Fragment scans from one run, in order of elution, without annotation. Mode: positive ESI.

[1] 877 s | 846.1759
350.2578 100
350.7596 42
515.3956 35
515.8975 23
351.2607 11
516.3995 8

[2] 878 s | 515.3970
350.2574 100
231.1428 42
350.7596 42
515.3956 34
112.0279 28
223.0488 20
387.2419 19
295.1954 18
131.0013 12
313.2047 12
351.2604 11
331.2161 6
85.1013 5
240.1481 5
95.0852 5
388.2447 3
313.2737 3
405.2523 3

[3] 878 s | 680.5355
350.2579 100
353.2663 97
515.3962 44
350.7597 43
515.8981 28
354.2697 15
231.1429 15
351.2610 11
516.3997 10
387.2422 4

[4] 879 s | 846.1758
350.2578 100
350.7596 42
515.3964 33
515.8983 20
351.2607 11
516.4004 7

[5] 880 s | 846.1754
350.2577 100
350.7595 43
515.3959 35
515.8978 23
351.2607 11
516.3992 8

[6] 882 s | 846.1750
350.2578 100
350.7596 45
515.3953 25
515.8972 16
351.2610 11
516.3986 6

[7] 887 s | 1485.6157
1485.6134 100
155.0707 1

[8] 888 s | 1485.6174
1485.6124 100
155.0706 2

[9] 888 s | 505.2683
136.0520 100
505.2666 39
124.1118 18
138.0490 17
123.1173 8
218.1297 4
137.0544 4
162.0664 3

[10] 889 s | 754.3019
754.3004 100
751.7945 58
752.2943 31
751.2943 30
281.0990 18
367.1371 18
155.0700 17
752.7999 15
69.0327 13
315.0751 9
401.1097 8
469.1382 8
539.2108 8
625.2460 7
383.1005 7
453.1739 7
182.9510 6
487.1466 6
711.2858 5
184.9480 5
297.0631 5
711.7863 5

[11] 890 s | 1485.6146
1485.6146 100
155.0697 3

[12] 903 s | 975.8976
975.8932 100
155.0699 85
69.0329 19
173.0808 12

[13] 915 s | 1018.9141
1018.9160 100
155.0699 69
69.0330 19
241.1068 19
173.0805 8

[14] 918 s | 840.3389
840.3387 100
837.8307 23
155.0707 18
837.3300 18
838.3388 15
69.0331 9
367.1378 7
539.2118 6
453.1746 5
711.2847 5
281.0996 4
469.1397 4
383.1006 4
401.1137 4
754.3007 4
797.3180 4

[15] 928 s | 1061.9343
1061.9309 100
155.0695 78
241.1073 20
69.0331 19
173.0816 10

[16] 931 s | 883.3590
883.3553 100
880.8494 22
881.3531 18
880.3479 14
155.0696 14
881.8542 7
69.0335 6
367.1367 5
453.1719 4
469.1368 3
401.1110 3
797.3231 3
539.2056 3
383.1018 2
281.0994 2
754.2987 2

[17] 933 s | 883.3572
883.3555 100
880.8515 21
881.3592 16
155.0709 14
880.3469 10
881.8504 7
69.0333 6
367.1370 5
281.0992 4
453.1724 4
539.2103 3

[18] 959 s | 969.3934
969.3953 100
966.8932 11
155.0709 10
966.3856 8
967.3864 8
69.0339 4

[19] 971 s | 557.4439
378.2890 100
557.4425 94
245.1583 75
378.7900 48
112.0278 29
223.0494 24
323.2254 22
415.2728 20
341.2357 17
379.2905 13
254.1647 11
131.0014 10
197.1282 9
359.2476 9
324.2328 7
341.3042 7
71.0855 5
416.2764 5
85.1009 5
433.2832 4
149.0113 4
109.1012 4
379.7943 3
217.1457 3
208.1395 3

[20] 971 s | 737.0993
381.2971 100
378.2886 34
378.7905 16
557.4424 15
557.9439 11
382.3008 8
558.4465 5
379.2919 5
245.1585 4

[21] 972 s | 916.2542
378.2888 100
378.7908 51
557.4427 39
557.9446 29
379.2920 14
558.4462 12
737.0986 4
736.5981 3

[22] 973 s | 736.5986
381.2972 100
378.2885 71
378.7901 32
557.4421 32
557.9440 21
382.3006 19
379.2918 9
558.4456 8
245.1582 7

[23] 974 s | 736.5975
381.2976 100
378.2891 68
557.4437 33
378.7908 31
557.9456 23
382.3012 17
558.4469 9
379.2925 7
245.1588 7

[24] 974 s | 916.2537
378.2891 100
378.7907 48
557.4433 40
557.9442 29
379.2921 14
558.4459 11
736.5972 3
737.0988 3

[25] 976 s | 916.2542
378.2894 100
378.7909 45
557.4432 44
557.9448 30
379.2926 13
558.4468 11
736.5980 3
737.0994 3

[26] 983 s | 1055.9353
1055.9342 100
155.0703 11
69.0336 5

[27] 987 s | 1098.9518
1098.9502 100
155.0701 10
1096.4573 9
1095.9529 7
1096.9696 5
1095.4387 3

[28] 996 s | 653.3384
653.3354 100
367.2026 10
597.2753 9
353.1889 9
161.0366 9
311.1397 6
447.1692 5

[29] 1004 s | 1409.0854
1409.0859 100
1406.0774 13
1406.5852 12
1407.0914 11
155.0705 9
241.1069 5

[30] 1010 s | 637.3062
637.3065 100
393.0871 47
337.0246 43
147.1172 25
260.9931 12
449.1507 5
163.0159 5
148.1205 5

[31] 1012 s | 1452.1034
1452.1062 100
1449.6106 10
155.0698 5

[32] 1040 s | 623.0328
623.0329 100
540.0068 83
477.9889 42
393.9715 40
475.9947 36
558.0173 33
331.9540 26
455.9881 25
413.9781 21
415.9740 19
620.5476 16
351.9621 15
289.9438 15
269.9376 12
373.9646 11
291.9380 11

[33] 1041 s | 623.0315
623.0319 100
540.0047 73
393.9712 34
477.9899 32
475.9931 26
455.9879 23
331.9536 21
558.0165 19
413.9775 16
415.9721 15
289.9441 13
351.9627 12
269.9350 10
329.9564 9
287.9447 9

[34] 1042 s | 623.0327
623.0323 100
540.0069 67
393.9693 29
558.0154 27
413.9763 27
455.9891 25
331.9534 23
477.9892 22

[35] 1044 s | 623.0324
623.0295 100
540.0066 86
393.9689 47
477.9869 37

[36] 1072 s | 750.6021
413.2659 100
414.2708 26
301.1407 14
415.2732 5

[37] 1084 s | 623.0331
621.3104 100
223.0520 59
279.1144 46
509.1860 37
623.0322 27
453.1248 26
271.2061 24
565.2484 18
335.1785 18
215.1426 15
280.1165 14
224.0554 12
241.0627 10
540.0067 10
297.1252 9
454.1260 9
193.0397 7

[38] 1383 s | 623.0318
623.0315 100
540.0056 81
393.9723 53
477.9906 37
558.0145 34

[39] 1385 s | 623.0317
540.0044 100
623.0305 96
477.9889 67
475.9942 49
413.9775 38
393.9705 31
558.0195 30

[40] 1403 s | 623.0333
623.0306 100
540.0057 88
477.9878 50
393.9694 43
475.9916 36

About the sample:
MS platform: impact
Run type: blank
Study: Burkholderia trimethoprim LB
Tags: Burkholderia, Trimethoprim
MassIVE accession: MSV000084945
